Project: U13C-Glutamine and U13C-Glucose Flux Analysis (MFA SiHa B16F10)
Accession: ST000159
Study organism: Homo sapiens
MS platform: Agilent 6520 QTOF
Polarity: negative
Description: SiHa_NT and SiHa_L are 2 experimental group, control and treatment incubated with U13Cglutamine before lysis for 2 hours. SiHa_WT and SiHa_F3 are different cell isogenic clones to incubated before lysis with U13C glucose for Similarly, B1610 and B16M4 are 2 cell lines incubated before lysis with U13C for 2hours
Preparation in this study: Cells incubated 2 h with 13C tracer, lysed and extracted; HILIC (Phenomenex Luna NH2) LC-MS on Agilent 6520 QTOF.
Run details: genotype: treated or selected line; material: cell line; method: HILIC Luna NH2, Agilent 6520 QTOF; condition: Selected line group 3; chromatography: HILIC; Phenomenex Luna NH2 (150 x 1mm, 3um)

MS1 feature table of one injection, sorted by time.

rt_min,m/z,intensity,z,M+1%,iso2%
20.23,490.985,1.7e3,-,-,-
20.23,563.892,1.4e3,-,-,-
20.23,275.881,1.1e3,-,-,-
20.23,447.274,1.1e3,-,-,-
20.25,440.947,2.2e3,-,-,-
20.25,484.968,2.1e3,-,-,-
20.25,323.028,2.0e3,-,-,-
20.25,328.049,1.2e3,-,-,-
20.27,504.943,3.5e3,-,-,-
20.27,542.901,3.1e3,-,-,-
20.27,522.921,1.6e3,-,-,-
20.27,371.871,1.5e3,-,-,-
20.28,214.912,3.5e3,1,20,-
20.28,236.864,2.3e3,-,-,-
20.28,524.934,1.7e3,-,-,-
20.28,436.972,1.6e3,1,42,-
20.28,596.823,1.1e3,-,-,-
20.30,558.875,3.0e3,-,-,-
20.30,424.976,1.9e3,-,-,-
20.30,410.018,1.6e3,-,-,-
20.30,580.862,1.3e3,2,51,-
20.30,596.831,1.1e3,-,-,-
20.30,587.947,1.1e3,-,-,-
20.30,428.840,1.1e3,-,-,-
20.30,445.966,1.1e3,-,-,-
20.32,350.863,3.0e3,-,-,-
20.32,428.833,1.1e3,-,-,-
20.35,526.936,2.3e3,-,-,-
20.35,382.551,1.6e3,-,-,-
20.35,485.977,1.4e3,-,-,-
20.35,356.851,1.2e3,-,-,-
20.37,528.962,2.3e3,-,-,-
20.37,490.991,1.8e3,-,-,-
20.37,508.992,1.7e3,-,-,-
20.37,272.091,1.5e3,-,-,-
20.37,567.924,1.3e3,-,-,-
20.37,330.995,1.2e3,-,-,-
20.37,260.917,1.2e3,-,-,-
20.37,285.097,1.2e3,-,-,-
20.38,312.896,2.7e3,-,-,-
20.38,208.934,2.3e3,-,-,-
20.38,546.945,1.6e3,-,-,-
20.40,158.926,2.6e3,-,-,-
20.40,439.877,1.7e3,-,-,-
20.40,552.816,1.5e3,-,-,-
20.40,392.905,1.4e3,-,-,-
20.40,198.905,1.1e3,-,-,-
20.40,198.955,1.1e3,-,-,-
20.42,312.984,2.1e3,-,-,-
20.42,509.986,1.8e3,-,-,-
20.42,141.016,1.5e3,-,-,-
20.42,514.946,1.4e3,1,44,-
20.42,586.917,1.4e3,-,-,-
20.42,535.082,1.3e3,-,-,-
20.42,415.876,1.2e3,-,-,-
20.42,693.728,1.0e3,-,-,-
20.42,351.078,1.0e3,-,-,-
20.43,354.859,2.6e3,-,-,-
20.43,273.883,2.4e3,-,-,-
20.43,351.074,1.5e3,-,-,-
20.43,260.912,1.3e3,-,-,-
20.43,413.826,1.2e3,-,-,-
20.43,428.026,1.1e3,-,-,-
20.45,549.954,2.8e3,1,55,-
20.45,263.476,2.5e3,-,-,-
20.45,272.089,1.8e3,-,-,-
20.45,276.880,1.7e3,-,-,-
20.45,519.850,1.2e3,-,-,-
20.45,255.233,1.1e3,-,-,-
20.45,339.900,1.1e3,-,-,-
20.47,547.941,3.4e3,-,-,-
20.47,603.906,2.1e3,-,-,-
20.47,587.953,1.9e3,-,-,-
20.47,529.961,1.4e3,1,43,-
20.47,191.020,1.3e3,-,-,-
20.47,431.833,1.3e3,-,-,-
20.47,739.883,1.1e3,-,-,-
20.48,448.002,3.3e3,-,-,-
20.48,308.080,2.8e3,-,-,-
20.48,195.030,2.0e3,-,-,-
20.48,413.874,1.0e3,-,-,-
20.50,431.038,3.7e3,1,34,-
20.50,661.904,2.0e3,1,36,42
20.50,272.093,1.6e3,-,-,-
20.50,516.975,1.2e3,-,-,-
20.52,134.047,3.0e3,-,-,-
20.52,532.985,1.8e3,-,-,-
20.52,570.944,1.3e3,-,-,-
20.53,264.006,1.7e3,-,-,-
20.53,308.885,1.1e3,-,-,-
20.55,193.904,1.2e3,-,-,-
20.57,463.976,1.4e3,-,-,-
20.57,509.995,1.3e3,-,-,-
20.57,233.042,1.3e3,-,-,-
20.57,311.471,1.0e3,-,-,-
20.58,195.033,2.0e3,-,-,-
20.60,516.969,1.4e3,-,-,-
20.60,275.881,1.2e3,-,-,-
20.63,150.945,2.0e3,-,-,-
20.63,380.908,1.6e3,-,-,-
20.65,193.050,1.1e3,-,-,-
20.65,198.955,1.1e3,-,-,-
20.68,211.915,1.9e3,-,-,-
20.68,248.974,1.2e3,-,-,-
20.70,192.953,2.4e3,-,-,-
20.70,186.976,1.8e3,-,-,-
20.70,364.889,1.6e3,-,-,-
20.70,271.096,1.2e3,-,-,-
20.72,285.048,1.5e3,-,-,-
20.72,208.069,1.1e3,-,-,-
20.77,312.838,1.0e3,-,-,-
20.80,271.880,1.8e3,-,-,-
20.82,308.837,2.8e3,-,-,-
20.82,236.866,2.3e3,-,-,-
20.82,330.846,2.1e3,-,-,-
20.82,285.098,1.1e3,-,-,-
20.82,198.959,1.0e3,-,-,-
20.83,208.072,1.3e3,-,-,-
20.85,415.872,1.3e3,-,-,-
20.85,439.871,1.2e3,-,-,-
20.87,150.943,2.1e3,-,-,-
20.87,175.955,1.1e3,-,-,-
20.88,348.852,1.7e3,-,-,-
20.88,254.958,1.3e3,-,-,-
20.88,332.871,1.2e3,-,-,-
20.90,348.847,1.7e3,-,-,-
20.90,285.045,1.3e3,-,-,-
20.93,431.830,1.1e3,-,-,-
20.97,374.855,1.5e3,-,-,-
20.97,249.020,1.5e3,-,-,-
20.98,368.804,1.6e3,-,-,-
20.98,338.984,1.4e3,-,-,-
21.00,250.870,1.2e3,-,-,-
21.00,366.885,1.1e3,-,-,-
21.02,236.862,2.0e3,-,-,-
21.02,288.908,1.8e3,-,-,-
21.02,254.900,1.7e3,-,-,-
21.02,390.958,1.1e3,-,-,-
21.07,436.972,1.6e3,-,-,-
21.10,415.933,2.1e3,-,-,-
21.10,134.972,1.6e3,-,-,-
21.10,391.955,1.3e3,-,-,-
21.13,350.860,3.1e3,-,-,-
21.13,390.956,1.7e3,-,-,-
21.13,339.896,1.4e3,-,-,-
21.13,983.003,1.2e3,-,-,-
21.13,477.837,1.2e3,-,-,-
21.15,550.769,1.1e3,-,-,-
21.17,351.950,2.0e3,-,-,-
21.17,469.871,2.0e3,-,-,-
21.18,176.931,3.2e3,-,-,-
21.18,415.938,2.2e3,-,-,-
21.18,176.979,1.9e3,-,-,-
21.18,453.898,1.8e3,-,-,-
21.18,177.033,1.5e3,-,-,-
21.18,392.959,1.4e3,-,-,-
21.18,356.997,1.2e3,-,-,-
21.20,176.926,3.6e3,-,-,-
21.20,216.018,3.3e3,-,-,-
21.20,433.294,1.7e3,-,-,-
21.20,276.928,1.1e3,-,-,-
21.20,313.992,1.0e3,-,-,-
21.22,208.935,2.3e3,-,-,-
21.22,275.105,1.1e3,-,-,-
21.23,248.972,1.2e3,-,-,-
21.25,286.912,3.7e3,-,-,-
21.25,433.295,1.8e3,-,-,-
21.25,543.954,1.4e3,-,-,-
21.25,196.993,1.2e3,-,-,-
21.25,351.860,1.0e3,-,-,-
21.27,308.079,2.7e3,-,-,-
21.27,374.855,1.7e3,-,-,-
21.30,177.035,1.4e3,-,-,-
21.30,564.953,1.1e3,-,-,-
21.33,259.922,2.5e3,-,-,-
21.33,522.984,1.4e3,-,-,-
21.33,428.836,1.3e3,-,-,-
21.33,463.994,1.2e3,-,-,-
21.33,275.105,1.1e3,1,32,-
21.35,295.888,1.4e3,-,-,-
21.37,442.016,3.8e3,-,-,-
21.37,174.059,1.9e3,-,-,-
21.37,413.823,1.7e3,-,-,-
21.37,272.089,1.4e3,-,-,-
21.38,138.937,2.6e3,-,-,-
21.38,233.044,1.4e3,-,-,-
21.38,416.270,1.2e3,-,-,-
21.40,526.999,3.4e3,1,38,20
21.40,559.938,2.2e3,-,-,-
21.40,447.033,1.7e3,-,-,-
21.40,176.976,1.6e3,-,-,-
21.40,236.863,1.5e3,-,-,-
21.40,463.991,1.2e3,-,-,-
21.40,351.857,1.1e3,-,-,-
21.42,543.960,1.6e3,-,-,-
21.42,479.974,1.2e3,-,-,-
21.42,285.100,1.0e3,-,-,-
21.43,581.923,1.2e3,-,-,-
21.45,190.900,1.1e3,-,-,-
21.45,252.868,1.1e3,-,-,-
21.45,553.818,1.1e3,-,-,-
21.47,308.842,2.2e3,-,-,-
21.47,272.092,1.4e3,-,-,-
21.47,486.675,1.1e3,2,92,-
21.47,596.797,1.1e3,-,-,-
21.48,286.913,3.1e3,-,-,-
21.48,271.883,1.7e3,-,-,-
21.48,368.805,1.4e3,-,-,-
21.50,211.914,1.6e3,-,-,-
21.50,271.098,1.1e3,-,-,-
21.52,550.769,1.2e3,-,-,-
21.53,379.908,1.3e3,-,-,-
21.53,332.869,1.2e3,-,-,-
21.55,350.860,3.2e3,-,-,-
21.55,288.910,2.1e3,-,-,-
21.55,348.855,1.8e3,-,-,-
21.55,285.096,1.2e3,-,-,-
21.55,982.998,1.1e3,-,-,-
21.57,308.838,2.2e3,-,-,-
21.57,150.942,2.0e3,-,-,-
21.57,198.953,1.1e3,-,-,-
21.58,159.893,1.0e3,-,-,-
21.60,253.021,1.9e3,-,-,-
21.60,296.883,1.0e3,-,-,-
21.62,314.879,1.5e3,-,-,-
21.62,364.892,1.2e3,-,-,-
21.63,364.887,1.2e3,-,-,-
21.65,447.275,1.2e3,-,-,-
21.65,248.971,1.1e3,-,-,-
21.67,638.781,1.5e3,-,-,-
21.70,255.233,1.2e3,-,-,-
21.72,432.832,1.6e3,-,-,-
21.72,272.090,1.2e3,-,-,-
21.72,249.020,1.2e3,-,-,-
21.72,356.847,1.0e3,-,-,-
21.73,275.106,1.3e3,-,-,-
21.73,295.891,1.2e3,-,-,-
21.75,285.047,1.5e3,-,-,-
21.75,408.823,1.2e3,-,-,-
21.75,657.789,1.1e3,-,-,-
21.75,134.934,1.0e3,-,-,-
21.75,193.904,1.0e3,-,-,-
21.78,428.837,1.1e3,-,-,-
21.80,254.904,2.2e3,-,-,-
21.80,249.022,1.2e3,-,-,-
21.82,195.032,2.2e3,-,-,-
21.83,492.797,1.3e3,-,-,-
21.83,330.996,1.0e3,-,-,-
21.88,208.070,1.0e3,-,-,-
21.90,413.855,2.6e3,-,-,-
21.90,233.043,1.6e3,-,-,-
21.90,319.888,1.1e3,-,-,-
21.92,208.935,2.2e3,-,-,-
21.92,254.959,1.8e3,-,-,-
21.93,408.828,1.3e3,-,-,-
21.95,595.784,1.5e3,-,-,-
21.95,285.050,1.4e3,-,-,-
21.95,551.808,1.1e3,-,-,-
21.98,193.049,1.1e3,-,-,-
22.00,198.953,1.3e3,-,-,-
22.00,340.895,1.3e3,-,-,-
22.00,364.891,1.0e3,-,-,-
22.02,330.899,2.7e3,-,-,-
22.02,452.822,1.2e3,-,-,-
22.03,596.802,1.5e3,-,-,-
22.03,356.995,1.3e3,-,-,-
22.05,502.835,1.3e3,-,-,-
22.07,314.883,1.5e3,-,-,-
22.07,296.882,1.1e3,-,-,-
22.08,308.079,2.3e3,-,-,-
22.08,516.803,1.3e3,-,-,-
22.15,332.870,1.3e3,-,-,-
22.17,432.829,1.4e3,-,-,-
22.17,177.034,1.3e3,-,-,-
22.17,285.097,1.2e3,-,-,-
22.18,175.956,1.1e3,-,-,-
22.18,208.068,1.1e3,-,-,-
22.20,595.791,1.7e3,-,-,-
22.20,193.052,1.3e3,-,-,-
22.20,255.233,1.0e3,-,-,-
22.23,374.855,2.3e3,-,-,-
22.23,400.860,1.2e3,-,-,-
22.23,230.858,1.1e3,-,-,-
22.25,431.834,1.9e3,-,-,-
22.27,356.847,1.1e3,-,-,-
22.27,276.927,1.1e3,-,-,-
22.30,320.886,1.1e3,-,-,-
22.32,554.817,1.6e3,-,-,-
22.33,551.695,1.1e3,-,-,-
22.33,198.958,1.1e3,-,-,-
22.35,264.008,1.3e3,-,-,-
22.35,176.980,1.2e3,-,-,-
22.40,175.954,1.1e3,-,-,-
22.42,432.833,1.5e3,-,-,-
22.43,254.904,2.2e3,1,24,-
22.43,332.871,1.3e3,-,-,-
22.43,514.947,1.1e3,-,-,-
22.47,350.909,1.2e3,-,-,-
22.47,275.106,1.2e3,-,-,-
22.48,314.886,2.0e3,-,-,-
22.48,176.976,1.5e3,-,-,-
22.50,806.988,1.5e3,-,-,-
22.52,254.956,1.6e3,-,-,-
22.52,177.039,1.4e3,-,-,-
22.52,332.876,1.3e3,-,-,-
22.52,233.060,1.2e3,-,-,-
22.52,956.975,1.1e3,-,-,-
22.53,640.784,1.5e3,-,-,-
22.53,192.072,1.0e3,-,-,-
22.55,734.767,1.4e3,-,-,-
22.55,613.783,1.1e3,-,-,-
22.55,362.897,1.1e3,-,-,-
22.60,168.964,1.3e3,-,-,-
22.60,551.809,1.3e3,-,-,-
22.60,285.095,1.1e3,-,-,-
22.60,716.757,1.1e3,-,-,-
22.62,193.055,1.3e3,-,-,-
22.65,267.961,1.8e3,-,-,-
22.65,434.971,1.3e3,-,-,-
22.65,320.884,1.1e3,-,-,-
22.67,621.825,1.3e3,-,-,-
22.70,319.889,1.6e3,-,-,-
22.70,196.993,1.0e3,-,-,-
22.72,276.879,1.7e3,-,-,-
22.72,449.288,1.1e3,-,-,-
22.73,198.957,1.1e3,-,-,-
22.75,285.046,1.7e3,-,-,-
22.75,390.814,1.2e3,-,-,-
22.75,230.859,1.0e3,-,-,-
22.77,554.818,2.0e3,1,45,-
22.77,368.804,1.1e3,-,-,-
22.78,233.046,1.4e3,-,-,-
22.78,516.817,1.3e3,-,-,-
22.78,249.017,1.2e3,-,-,-
22.80,264.007,1.3e3,-,-,-
22.82,551.813,1.3e3,-,-,-
22.82,597.824,1.2e3,-,-,-
22.82,272.089,1.1e3,-,-,-
22.83,176.895,2.7e3,-,-,-
22.83,176.927,2.3e3,-,-,-
22.83,295.889,1.5e3,-,-,-
22.83,175.956,1.2e3,-,-,-
22.83,392.846,1.1e3,-,-,-
22.85,640.778,1.6e3,-,-,-
22.85,581.814,1.3e3,-,-,-
22.87,312.986,1.5e3,-,-,-
22.90,308.079,1.9e3,-,-,-
22.92,621.828,1.4e3,-,-,-
22.92,516.813,1.3e3,-,-,-
22.93,492.799,1.4e3,-,-,-
22.93,449.290,1.2e3,-,-,-
22.95,431.831,1.7e3,-,-,-
22.95,478.833,1.5e3,-,-,-
22.97,177.039,1.2e3,-,-,-
22.97,345.014,1.0e3,-,-,-
22.98,176.980,1.6e3,-,-,-
23.00,211.914,1.3e3,-,-,-
23.00,265.010,1.1e3,-,-,-
23.02,312.986,1.8e3,-,-,-
23.03,308.836,1.1e3,-,-,-
23.05,275.881,2.0e3,-,-,-
23.05,312.839,1.2e3,-,-,-
23.10,554.813,1.8e3,-,-,-
23.10,319.885,1.7e3,-,-,-
23.10,806.989,1.5e3,-,-,-
23.10,373.863,1.2e3,-,-,-
23.10,264.006,1.1e3,-,-,-
23.12,595.795,1.8e3,-,-,-
23.12,672.752,1.2e3,-,-,-
23.15,408.825,1.6e3,-,-,-
23.15,177.036,1.2e3,-,-,-
23.17,350.865,2.3e3,-,-,-
23.17,376.853,1.2e3,1,41,54
23.18,433.288,1.1e3,-,-,-
23.18,193.054,1.0e3,-,-,-
23.20,314.885,1.8e3,-,-,-
23.20,208.071,1.3e3,-,-,-
23.22,350.859,2.2e3,-,-,-
23.22,350.910,1.2e3,-,-,-
23.23,212.913,2.4e3,-,-,-
23.23,276.927,1.4e3,-,-,-
23.23,308.836,1.2e3,-,-,-
23.23,702.800,1.1e3,-,-,-
23.25,198.954,1.3e3,-,-,-
23.25,417.872,1.2e3,-,-,-
23.25,264.009,1.1e3,-,-,-
23.27,330.895,1.8e3,-,-,-
23.28,348.858,2.0e3,-,-,-
23.28,880.022,1.3e3,-,-,-
23.30,561.818,1.4e3,-,-,-
23.33,312.985,2.1e3,-,-,-
23.33,196.991,1.2e3,-,-,-
23.35,983.000,1.4e3,-,-,-
23.35,319.886,1.3e3,-,-,-
23.35,295.890,1.2e3,-,-,-
23.37,330.898,2.1e3,-,-,-
23.37,275.106,1.2e3,-,-,-
23.37,390.818,1.1e3,-,-,-
23.38,595.796,1.8e3,-,-,-
23.38,624.820,1.1e3,-,-,-
